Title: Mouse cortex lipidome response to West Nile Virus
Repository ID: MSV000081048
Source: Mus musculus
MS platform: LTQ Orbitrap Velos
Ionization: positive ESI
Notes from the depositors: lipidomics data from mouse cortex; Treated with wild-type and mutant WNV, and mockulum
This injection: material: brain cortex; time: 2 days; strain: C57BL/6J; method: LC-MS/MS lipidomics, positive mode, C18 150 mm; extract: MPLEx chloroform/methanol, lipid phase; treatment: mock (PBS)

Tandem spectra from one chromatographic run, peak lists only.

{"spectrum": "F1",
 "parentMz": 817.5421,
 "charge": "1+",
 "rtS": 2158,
 "ms2": {"632.3022": 10000,"576.2528": 8008,"688.3212": 2491,"799.5211": 2225,"219.1612": 991,"676.5990": 481,"658.5018": 360,"774.4945": 298,"620.5399": 271,"781.6080": 240,"730.5197": 239,"630.9797": 235,"719.4276": 226}}

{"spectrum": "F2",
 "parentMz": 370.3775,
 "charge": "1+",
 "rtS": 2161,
 "ms2": {"352.3110": 10000,"353.3205": 4006,"328.1240": 3867,"325.1273": 3704,"282.0695": 3416,"334.2779": 2157,"329.0338": 1835,"195.0556": 1641,"280.9898": 1410,"294.9650": 1038,"311.3157": 943,"307.0865": 867,"147.0179": 802,"327.3954": 681,"164.0641": 660,"314.3196": 623,"309.3441": 599,"194.1048": 547,"203.0410": 542,"272.1952": 539,"211.2179": 504,"193.0683": 500,"208.1819": 470,"222.0338": 445,"227.1016": 440,"258.2453": 425,"181.0700": 406,"217.1994": 405}}

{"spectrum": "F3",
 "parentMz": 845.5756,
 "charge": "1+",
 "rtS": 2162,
 "ms2": {"219.1733": 10000,"163.1110": 1655,"184.0720": 1479,"662.4780": 934,"704.4861": 687,"409.0887": 429,"721.4981": 388,"629.1205": 368,"337.9516": 365,"612.9033": 334,"489.9880": 301,"98.9455": 301,"242.2351": 296,"685.6326": 293}}

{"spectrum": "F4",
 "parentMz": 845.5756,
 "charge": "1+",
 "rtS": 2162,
 "ms2": {"576.2917": 10000,"632.2629": 4956,"786.5327": 3203,"827.5083": 2793,"219.1542": 1785,"704.6595": 1293,"721.6285": 1033,"802.5872": 923,"660.6840": 666,"688.4474": 467,"784.4001": 461,"686.5973": 300,"722.5391": 283,"813.4922": 272,"809.9557": 267,"705.5842": 266,"801.7795": 259,"787.5126": 215,"662.5928": 204}}

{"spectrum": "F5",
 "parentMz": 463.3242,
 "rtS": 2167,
 "ms2": {"445.3306": 10000,"446.2976": 8765,"322.3087": 3210,"380.2630": 2466,"444.3186": 1940,"323.2772": 1021,"362.2202": 789,"210.0190": 682,"447.3129": 574,"379.2222": 552,"208.0052": 494,"324.3419": 281,"266.2395": 204}}

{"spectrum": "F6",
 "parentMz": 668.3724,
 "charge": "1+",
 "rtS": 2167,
 "ms2": {"623.3145": 10000,"511.1902": 2778,"510.1870": 1738,"622.3121": 1422,"567.2542": 952,"455.1264": 547,"280.1173": 521,"336.1782": 485,"454.1252": 443,"279.1135": 403,"434.1563": 381,"435.1616": 330,"271.2046": 319,"509.1859": 302,"272.2076": 294,"335.1748": 291,"273.2112": 257,"223.0510": 223,"566.2465": 222,"337.1815": 222,"281.1201": 208}}

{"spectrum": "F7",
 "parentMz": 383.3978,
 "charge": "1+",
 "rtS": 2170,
 "ms2": {"365.3673": 10000,"213.2425": 4533,"323.1903": 4047,"355.2991": 3531,"297.8549": 2237,"177.1067": 1967,"257.1131": 1763,"327.2033": 1762,"227.1992": 1532,"132.9449": 1505,"173.1544": 1443,"247.1670": 1399,"107.0031": 1329,"321.2714": 1266,"197.1092": 1182,"221.1729": 1129,"275.1366": 1070,"135.1582": 1038,"245.1989": 1031,"217.2060": 948,"201.1329": 904,"297.1360": 901,"366.6832": 848,"239.2672": 836,"240.8119": 788,"243.1024": 710,"175.1625": 708,"163.1531": 668}}

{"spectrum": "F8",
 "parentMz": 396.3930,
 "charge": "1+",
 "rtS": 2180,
 "ms2": {"353.0951": 10000,"223.0392": 9915,"378.1875": 6306,"350.2223": 5487,"310.1703": 4997,"312.3654": 4507,"379.0110": 4438,"275.1358": 4321,"268.3087": 4272,"241.1158": 4249,"308.1453": 3168,"159.1261": 3000,"341.1984": 2368,"354.2075": 2142,"250.1978": 1982,"325.3922": 1840,"338.1945": 1576,"137.9930": 1359,"216.0977": 1135,"317.7372": 1104,"368.0673": 689}}

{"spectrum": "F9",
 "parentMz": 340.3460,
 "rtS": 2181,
 "ms2": {"323.3222": 10000,"305.3125": 4456,"322.3470": 517,"303.3156": 315,"255.2331": 297,"270.2560": 285,"284.3341": 274,"242.2595": 244,"256.3012": 225,"304.3096": 213}}

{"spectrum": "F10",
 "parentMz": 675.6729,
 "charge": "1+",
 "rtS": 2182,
 "ms2": {"657.7111": 10000,"631.1765": 4897,"617.5097": 4733,"296.1688": 4664,"503.1101": 4291,"355.2633": 4234,"410.0916": 3953,"658.5262": 3936,"590.1877": 3448,"619.1628": 3287,"352.1992": 3256,"354.2144": 3133,"524.1677": 2863,"603.5231": 2732,"459.4633": 2612,"448.1853": 2544,"343.3759": 2349,"403.0971": 2107,"406.1705": 2005,"347.2981": 1906,"395.3723": 1886,"613.8381": 1807,"485.1305": 1790,"533.3621": 1707,"442.1738": 1490,"522.4750": 1430,"231.1221": 1320,"592.3890": 1269}}

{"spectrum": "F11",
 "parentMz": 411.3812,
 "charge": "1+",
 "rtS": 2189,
 "ms2": {"369.1886": 10000,"109.0864": 6685,"393.3849": 6513,"127.0582": 2591,"367.7113": 2378,"366.4352": 1894,"351.3800": 1772,"211.1365": 1583,"163.1044": 1339,"376.3391": 1245,"282.0566": 1208,"323.3368": 1156,"327.1305": 1102,"322.3168": 1038,"176.1846": 988,"271.0903": 895,"217.1886": 874,"170.2072": 862,"255.1931": 804,"281.1663": 759,"241.1675": 736,"212.9659": 655,"197.0902": 588,"151.0572": 542,"305.3743": 539,"130.1046": 525}}

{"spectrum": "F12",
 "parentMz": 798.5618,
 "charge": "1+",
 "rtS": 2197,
 "ms2": {"739.5658": 10000,"184.0208": 2253,"780.6533": 2180,"657.5934": 1716,"755.5548": 803,"711.5015": 603,"700.5648": 458,"675.7941": 457,"710.8466": 448,"740.4563": 378,"514.2063": 313,"479.5230": 312,"542.3196": 280,"392.3113": 273,"615.5309": 265,"517.2058": 235,"548.5880": 218,"360.1989": 214,"576.4896": 207,"471.0936": 202,"545.4222": 201}}

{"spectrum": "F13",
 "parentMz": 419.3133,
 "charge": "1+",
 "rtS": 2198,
 "ms2": {"275.0106": 10000,"127.0166": 6343,"293.1685": 2964,"85.1021": 1197,"289.0536": 1160,"261.0370": 872,"141.1098": 826,"71.0874": 616,"113.1275": 569,"148.9211": 484,"279.1017": 236,"166.9478": 229,"307.1164": 226}}

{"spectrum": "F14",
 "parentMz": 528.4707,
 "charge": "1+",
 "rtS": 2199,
 "ms2": {"510.5402": 10000,"511.4796": 7388,"483.3980": 4824,"465.4025": 4363,"435.7159": 1996,"470.5097": 1965,"486.4258": 1812,"339.4207": 1597,"492.5352": 1431,"423.3643": 1255,"371.2098": 1210,"297.2469": 1131,"236.8241": 1032,"456.4524": 994,"255.2674": 980,"519.2815": 976,"367.3612": 877,"185.1041": 814,"455.4674": 772,"499.5777": 770,"472.3089": 750,"447.4469": 747,"512.4816": 677,"398.2676": 660,"496.5284": 645,"396.3629": 638,"457.2700": 628,"415.3617": 589}}

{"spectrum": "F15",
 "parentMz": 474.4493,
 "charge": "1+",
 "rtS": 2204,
 "ms2": {"392.2704": 10000,"458.3180": 7222,"336.3250": 5635,"457.3335": 3945,"206.0724": 2297,"374.2593": 1483,"233.0831": 1154,"208.0878": 1105,"179.0608": 810,"418.2209": 775,"170.0955": 657,"362.1835": 656,"220.0871": 580,"106.8472": 569,"395.7570": 470,"358.0687": 464,"321.1893": 428,"358.1017": 415,"208.0367": 415,"272.7788": 411,"110.1157": 404}}

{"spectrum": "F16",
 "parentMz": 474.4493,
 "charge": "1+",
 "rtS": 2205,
 "ms2": {"457.3638": 10000,"456.4261": 8203,"458.3761": 6191,"411.3140": 4851,"465.6692": 2651,"429.3590": 2051,"392.3602": 1714,"417.9483": 1440,"172.0855": 1033,"443.3832": 1031,"330.3167": 974,"445.0464": 800,"432.3218": 703,"308.1630": 654,"416.3897": 578,"354.0028": 569,"266.0187": 538,"306.2535": 535,"264.1534": 499,"360.2833": 498,"185.1770": 441,"277.1885": 393,"397.1447": 388,"417.0350": 388,"281.3103": 384,"132.9656": 380,"295.2121": 354,"376.3027": 352}}

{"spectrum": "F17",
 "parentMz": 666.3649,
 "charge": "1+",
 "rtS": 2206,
 "ms2": {"621.3096": 10000,"509.1846": 4019,"565.2466": 1260,"335.1764": 1039,"279.1141": 1001,"453.1213": 802,"271.2052": 757,"433.1530": 652,"223.0515": 466,"215.1427": 337}}

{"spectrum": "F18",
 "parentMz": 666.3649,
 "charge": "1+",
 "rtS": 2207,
 "ms2": {"621.3400": 10000,"620.6866": 1060,"648.3534": 836,"609.4427": 812,"341.1684": 784,"326.3604": 705,"342.2851": 522,"452.4859": 477,"381.2861": 473,"291.2085": 431,"622.1105": 391,"263.3074": 368,"485.3737": 363,"525.1358": 326,"181.1102": 291,"281.2649": 256,"396.4717": 239,"492.3108": 224,"585.6657": 208,"142.1458": 206,"309.2998": 204}}

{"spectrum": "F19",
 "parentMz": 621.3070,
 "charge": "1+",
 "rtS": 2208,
 "ms2": {"621.3149": 10000,"565.2609": 3906,"433.1526": 2607,"509.1957": 1598,"335.1154": 706,"271.2266": 388,"215.1103": 279,"377.0908": 268,"279.1157": 264,"241.0858": 239,"351.1948": 233,"453.1815": 222,"321.0685": 202,"243.1960": 145,"239.0030": 137,"566.4430": 108,"433.9813": 108,"295.2363": 107,"223.0187": 103,"245.0558": 91,"159.0837": 85}}

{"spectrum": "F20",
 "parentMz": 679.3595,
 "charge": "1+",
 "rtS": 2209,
 "ms2": {"661.6045": 10000,"643.5594": 4421,"660.6886": 2839,"632.8546": 2532,"515.6041": 2128,"367.2692": 2124,"600.4406": 1817,"538.9954": 1736,"339.0027": 1651,"619.2550": 1555,"350.2874": 1535,"631.5807": 1162,"151.9348": 1114,"369.3018": 1018}}

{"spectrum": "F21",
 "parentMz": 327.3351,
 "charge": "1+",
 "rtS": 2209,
 "ms2": {"98.9840": 10000,"233.0352": 2602,"174.9920": 1584,"153.0691": 1336,"251.0452": 1010,"109.1006": 480,"249.7493": 463,"133.0853": 459,"302.1583": 424,"163.1488": 417,"212.8348": 404,"221.9856": 393}}

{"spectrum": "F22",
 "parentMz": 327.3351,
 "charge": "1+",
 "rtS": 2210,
 "ms2": {"250.9628": 10000,"309.2428": 3511,"281.2385": 2405,"267.2208": 1324,"195.2044": 928,"174.9187": 895,"291.1235": 771,"253.2559": 683,"239.0987": 593,"283.3165": 518,"263.1831": 513,"245.1729": 477,"184.0946": 453,"231.2221": 449,"212.9664": 418,"155.1738": 397,"282.1591": 380,"189.0599": 328,"167.2039": 291,"145.0533": 258,"295.2395": 253,"228.2588": 240,"310.1542": 233,"182.9525": 224,"321.2454": 209,"221.0665": 202}}

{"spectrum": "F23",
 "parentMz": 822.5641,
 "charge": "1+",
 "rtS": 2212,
 "ms2": {"804.5371": 10000,"604.4688": 4963,"763.4799": 3760,"681.4471": 2346,"779.6193": 2344,"386.1516": 1978,"183.9669": 1763,"724.5730": 1277,"766.5320": 1061,"699.6379": 1032,"370.2741": 652,"663.6588": 607,"431.3516": 464,"588.4316": 402,"402.3950": 332,"446.2478": 308,"786.5054": 277,"627.6124": 274,"387.3536": 263,"330.0142": 246,"382.2902": 240,"493.2983": 238,"366.3579": 237,"512.5569": 235,"761.5907": 235,"762.5275": 228,"639.6121": 218,"682.1473": 213}}

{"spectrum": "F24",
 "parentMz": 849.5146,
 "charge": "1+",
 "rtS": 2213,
 "ms2": {"665.5686": 10000,"763.5315": 5059,"832.6218": 3594,"752.4962": 1379,"517.4875": 1268,"727.8667": 934,"709.5021": 881,"807.4927": 836,"666.5563": 516,"568.2318": 488,"507.1316": 478,"814.8158": 478,"822.8311": 477,"648.6494": 437,"506.1367": 411,"389.0453": 400,"607.6493": 392,"674.6239": 366,"790.5685": 340,"808.1462": 333,"681.3046": 329,"646.3315": 321,"696.6348": 314,"566.3358": 301,"477.3599": 285,"719.1808": 285,"541.2886": 281,"670.9515": 277}}

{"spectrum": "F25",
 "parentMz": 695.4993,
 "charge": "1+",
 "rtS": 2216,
 "ms2": {"385.2917": 10000,"199.1245": 3125,"169.0527": 2957,"171.0564": 2539,"183.1081": 2253,"227.2299": 1848,"181.0554": 1741,"237.1409": 1733,"223.1243": 1725,"225.1397": 1656,"293.1479": 1588,"173.1196": 1575,"367.3536": 1511,"211.1153": 1445,"195.0541": 1375,"221.0759": 1279,"201.1069": 1256,"157.0359": 1142,"187.0302": 1135,"185.0348": 1110,"349.1877": 1061,"311.2570": 959,"155.0288": 951,"161.0672": 927,"207.1264": 924,"386.3451": 892,"239.1465": 848,"253.1456": 847}}

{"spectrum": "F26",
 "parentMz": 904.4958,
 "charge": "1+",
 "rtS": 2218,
 "ms2": {"207.9974": 10000,"719.4890": 4351,"120.9657": 2566,"209.0013": 1188,"697.5080": 906,"210.0018": 798,"718.4846": 616,"110.0209": 532,"717.4836": 399,"488.2241": 303,"91.0539": 295,"737.4978": 264,"119.0854": 254,"817.4623": 217,"93.0696": 203}}

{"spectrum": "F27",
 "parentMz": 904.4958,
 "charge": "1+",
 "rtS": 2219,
 "ms2": {"719.4436": 10000,"817.4855": 3621,"718.5293": 1819,"697.5363": 1696,"806.5498": 1131,"717.5031": 782,"816.4945": 739,"207.8947": 536,"720.1027": 434,"737.6034": 429,"805.5916": 303,"696.5132": 280,"845.5784": 226}}

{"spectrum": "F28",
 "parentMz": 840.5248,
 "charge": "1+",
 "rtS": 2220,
 "ms2": {"822.6152": 10000,"804.5974": 2540,"655.5939": 1379,"742.6123": 1280,"660.4264": 1224,"584.2811": 1147,"797.6686": 1025,"753.4464": 1006,"620.3374": 974,"498.2563": 955,"699.6859": 895,"482.2189": 757,"465.3693": 749,"556.2552": 733,"781.6804": 733,"681.5419": 705,"574.4573": 689,"341.1784": 625,"420.3484": 618,"485.2393": 599,"581.4652": 553,"674.6737": 551,"794.5887": 548,"592.7620": 531,"808.5116": 450,"486.2426": 436,"654.6708": 435,"606.3502": 427}}

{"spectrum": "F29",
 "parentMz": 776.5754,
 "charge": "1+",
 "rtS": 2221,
 "ms2": {"758.6482": 10000,"635.6133": 1074,"184.0367": 827,"678.4530": 754,"494.3402": 657,"733.4128": 630,"529.3801": 476,"649.4056": 453,"613.2715": 442,"455.1070": 419,"740.8571": 396,"509.3023": 380,"511.1202": 329}}

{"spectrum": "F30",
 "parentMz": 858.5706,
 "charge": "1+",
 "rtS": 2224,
 "ms2": {"207.9973": 10000,"184.0727": 3760,"673.5134": 2910,"760.4261": 2096,"509.2029": 1646,"651.5325": 1564,"120.9656": 1559,"771.4910": 405,"110.0208": 404,"549.1948": 333,"394.1712": 256,"93.0695": 238,"487.2203": 233,"95.0850": 222,"718.4816": 219,"393.1680": 218,"531.1872": 215}}

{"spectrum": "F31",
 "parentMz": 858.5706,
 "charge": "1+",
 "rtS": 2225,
 "ms2": {"673.5643": 10000,"509.2557": 6953,"771.5228": 5703,"760.5000": 4143,"651.5515": 1593,"840.6682": 1478,"207.9794": 1383,"799.5546": 1214,"531.2401": 1198,"718.5857": 971,"549.3694": 559,"675.1323": 528,"690.3729": 494,"691.6655": 469,"822.8334": 386,"735.4785": 343,"454.4571": 323,"800.5311": 311,"500.2825": 298,"518.3369": 277,"574.3956": 275,"562.1960": 240,"717.1967": 227,"674.2861": 222,"652.5980": 222,"796.7831": 212}}

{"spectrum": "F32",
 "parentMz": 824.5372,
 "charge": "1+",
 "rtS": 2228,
 "ms2": {"184.0727": 10000,"185.0764": 1042,"641.5120": 975,"341.3041": 673,"294.3151": 670,"366.2441": 580,"186.0770": 455,"606.3403": 409,"125.0000": 304,"665.5109": 304,"95.0852": 291,"119.0851": 288,"143.0859": 234,"617.0146": 234,"709.3935": 230,"166.0837": 225,"384.2498": 209}}

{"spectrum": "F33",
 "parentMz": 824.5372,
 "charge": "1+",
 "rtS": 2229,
 "ms2": {"806.5452": 10000,"748.5087": 4053,"683.5562": 2024,"765.6053": 1210,"788.5614": 1189,"665.6177": 889,"781.5900": 516,"606.5010": 504,"183.9900": 456,"433.2735": 415,"392.2870": 381,"763.6367": 379,"766.5690": 331,"556.3426": 329,"639.6079": 326,"807.5160": 312,"366.3016": 256,"647.5406": 253,"764.5531": 249,"341.3280": 249,"701.7548": 243,"605.4584": 237}}

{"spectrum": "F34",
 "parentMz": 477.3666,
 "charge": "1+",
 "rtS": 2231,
 "ms2": {"459.4463": 10000,"460.4365": 7651,"445.2803": 2795,"432.3880": 2006,"388.4095": 1685,"341.1451": 1581,"419.3992": 1564,"421.1622": 1289,"415.4922": 1232,"446.2788": 1085,"448.1836": 1021,"395.2563": 1010,"380.3269": 994,"261.2685": 992,"271.0028": 862,"432.9924": 782,"427.4840": 685,"193.1351": 684,"346.3037": 674,"399.4853": 647,"364.2910": 642,"337.0017": 639,"406.4522": 637,"436.3660": 560,"309.2078": 557,"235.1750": 551,"413.3691": 551,"285.0771": 544}}

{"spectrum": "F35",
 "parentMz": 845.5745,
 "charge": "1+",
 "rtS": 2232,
 "ms2": {"219.1735": 10000,"163.1111": 4526,"364.1855": 2012,"662.4805": 1504,"470.2272": 1123,"184.0728": 1050,"346.1755": 788,"179.1065": 343,"661.4828": 300,"526.2858": 281,"203.1429": 223}}

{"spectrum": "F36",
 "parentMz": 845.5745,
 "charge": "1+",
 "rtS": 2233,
 "ms2": {"688.3644": 10000,"632.2943": 3127,"526.2721": 1127,"219.0564": 1010,"470.2138": 841,"744.4099": 831,"786.4857": 798,"827.5074": 539,"576.2715": 511,"689.0184": 298,"660.6470": 239}}

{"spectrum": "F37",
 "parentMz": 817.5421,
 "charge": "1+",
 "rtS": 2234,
 "ms2": {"457.2391": 10000,"481.2719": 8116,"799.6935": 4029,"774.4720": 3638,"761.2301": 3152,"482.4166": 3031,"383.3260": 2795,"457.9033": 2689,"700.7896": 2531,"645.4818": 2025,"730.5818": 1837,"719.5527": 1758,"392.1863": 1521,"798.8506": 1486,"621.5807": 1452,"298.0579": 1408,"378.2701": 1294,"796.1349": 1221,"809.2449": 1217,"756.5664": 1212,"488.1601": 1052,"758.5470": 1030,"631.7889": 930,"632.5148": 909,"665.4569": 905,"781.4926": 858,"704.6285": 759,"465.0373": 726}}

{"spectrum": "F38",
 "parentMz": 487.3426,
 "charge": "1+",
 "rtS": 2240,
 "ms2": {"470.3347": 10000,"469.3160": 6816,"348.2872": 3928,"471.3067": 2169,"404.2151": 1799,"386.3419": 1014,"208.0465": 601,"349.3264": 471,"206.0046": 414,"405.2400": 313,"292.3250": 215}}

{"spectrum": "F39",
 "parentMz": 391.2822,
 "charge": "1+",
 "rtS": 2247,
 "ms2": {"373.3721": 10000,"355.4198": 4295,"279.1745": 2708,"283.2831": 2705,"291.1387": 2249,"237.1222": 1933,"149.1853": 1682,"335.1026": 1618,"265.1845": 1517,"248.1568": 1365,"374.0111": 1342,"233.1797": 1104,"383.9357": 1074,"223.1576": 1054,"332.9042": 496}}

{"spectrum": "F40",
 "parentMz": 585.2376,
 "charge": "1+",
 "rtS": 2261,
 "ms2": {"568.0623": 10000,"211.0816": 2264,"339.9540": 1703,"566.4136": 323,"521.4996": 252}}

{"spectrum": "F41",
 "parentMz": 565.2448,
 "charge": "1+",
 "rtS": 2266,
 "ms2": {"509.1787": 10000,"535.2516": 975,"453.1456": 629,"510.2904": 427,"363.1169": 371,"397.0747": 282}}

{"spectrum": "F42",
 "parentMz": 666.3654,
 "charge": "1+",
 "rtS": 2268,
 "ms2": {"621.3089": 10000,"509.1845": 3616,"565.2461": 1903,"279.1135": 812,"335.1758": 743,"453.1235": 721,"271.2043": 573,"433.1516": 430,"117.0098": 317,"223.0508": 317,"591.3001": 286,"535.2342": 260}}

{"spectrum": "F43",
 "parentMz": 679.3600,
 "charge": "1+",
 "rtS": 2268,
 "ms2": {"635.6194": 10000,"619.4254": 9822,"617.6523": 8806,"661.4103": 8383,"597.6296": 8375,"567.4391": 7311,"491.2963": 7103,"455.5460": 6658,"662.4130": 5126,"550.2589": 5108,"175.1031": 4896,"565.6453": 4763,"433.3562": 4273,"505.4091": 4247,"397.2594": 3540,"395.4338": 2849,"461.4250": 2491,"365.0512": 2405,"335.1823": 2379,"575.3416": 2357,"293.1978": 2298,"634.4120": 2099,"279.2593": 1899,"309.3021": 1597,"581.6971": 1499,"592.5201": 1459,"333.3946": 1405}}

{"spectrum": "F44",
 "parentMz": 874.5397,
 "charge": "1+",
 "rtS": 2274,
 "ms2": {"689.5797": 10000,"856.4966": 8779,"787.5935": 4358,"813.6344": 814,"865.1997": 762,"769.5286": 648,"776.5087": 623,"751.6581": 488,"789.4132": 464,"707.6661": 457,"800.3960": 356,"343.4057": 342,"733.4855": 335,"815.5563": 332,"582.2565": 314,"830.9899": 298,"756.6237": 294,"857.8506": 287,"515.4303": 285,"715.3634": 271,"786.4441": 270,"842.7417": 266,"510.5396": 260,"718.5294": 259,"688.0325": 258,"501.4552": 257,"807.6869": 253,"581.3705": 246}}

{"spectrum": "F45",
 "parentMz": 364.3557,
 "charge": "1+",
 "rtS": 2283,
 "ms2": {"100.0638": 10000,"347.3257": 1737,"346.1120": 785,"266.2932": 726,"252.3034": 683,"280.2731": 550,"329.3733": 465,"247.2794": 436,"102.1081": 412,"294.3200": 337,"254.2598": 320,"301.2646": 274,"263.2729": 266,"265.2296": 239,"123.1494": 223,"224.0610": 210,"249.2203": 203}}

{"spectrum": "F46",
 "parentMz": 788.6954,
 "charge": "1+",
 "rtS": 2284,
 "ms2": {"435.3607": 10000,"647.5535": 4585,"770.4773": 1768,"603.6116": 1674,"745.3982": 1066,"183.9859": 999,"712.5953": 759,"730.5005": 750,"690.5282": 480,"339.3418": 389,"771.5219": 314,"404.3769": 245,"278.1620": 241,"726.5596": 227,"431.4641": 220}}

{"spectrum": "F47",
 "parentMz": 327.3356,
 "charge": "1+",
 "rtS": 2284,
 "ms2": {"98.9840": 10000,"233.0359": 2533,"174.9920": 1880,"153.0694": 1127,"251.0462": 850,"95.0853": 742,"229.1013": 604,"309.0701": 455,"228.0959": 427,"159.1137": 420,"123.1166": 419,"119.0835": 397,"144.9883": 358,"288.0716": 349}}

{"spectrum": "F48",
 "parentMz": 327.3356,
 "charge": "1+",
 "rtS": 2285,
 "ms2": {"250.9167": 10000,"309.1038": 3464,"137.0442": 854,"261.2337": 773,"164.1165": 740,"133.1791": 694,"221.1237": 692,"174.8990": 627,"267.0652": 575,"268.2861": 525,"123.1069": 439,"153.0364": 418,"291.2124": 391,"277.2777": 375,"173.0084": 310,"149.1038": 304,"119.1465": 290,"177.2098": 255,"137.9749": 252,"144.9956": 247,"139.0880": 240,"113.1037": 233,"310.1204": 225,"241.2617": 208}}

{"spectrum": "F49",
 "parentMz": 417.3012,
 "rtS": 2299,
 "ms2": {"400.2802": 10000,"334.2106": 5435,"205.9961": 2549,"170.0515": 969,"278.2926": 462,"214.2300": 291}}

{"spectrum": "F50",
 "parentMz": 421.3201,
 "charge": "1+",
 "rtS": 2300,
 "ms2": {"403.3988": 10000,"404.3526": 4214,"277.0432": 3201,"276.1614": 3020,"338.2100": 2370,"127.1054": 2061,"350.2079": 1854,"154.9935": 1800,"295.2897": 1762,"337.2209": 1492,"275.2135": 1424,"333.2890": 1098,"393.4442": 992,"361.4078": 914,"338.9740": 891,"347.3662": 885,"325.3643": 875,"363.2460": 848,"209.0408": 839,"321.0676": 811,"309.2408": 688,"111.1062": 665,"267.2948": 641,"315.2088": 589,"239.2006": 577,"208.0459": 567,"365.2480": 466,"364.3242": 437}}

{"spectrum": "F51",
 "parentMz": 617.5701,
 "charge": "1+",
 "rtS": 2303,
 "ms2": {"617.5677": 10000,"600.4115": 2430,"599.5170": 1473,"558.3805": 1102,"327.1362": 793,"338.9591": 776,"573.0419": 592,"341.7245": 580,"543.5695": 519,"334.1984": 477,"571.1647": 441,"401.0187": 433,"332.1342": 382,"559.7657": 330,"149.1191": 328,"514.0363": 285,"478.5104": 274,"448.0588": 210,"512.2252": 203,"399.8702": 198,"557.3159": 193,"317.3037": 191,"523.5306": 109}}
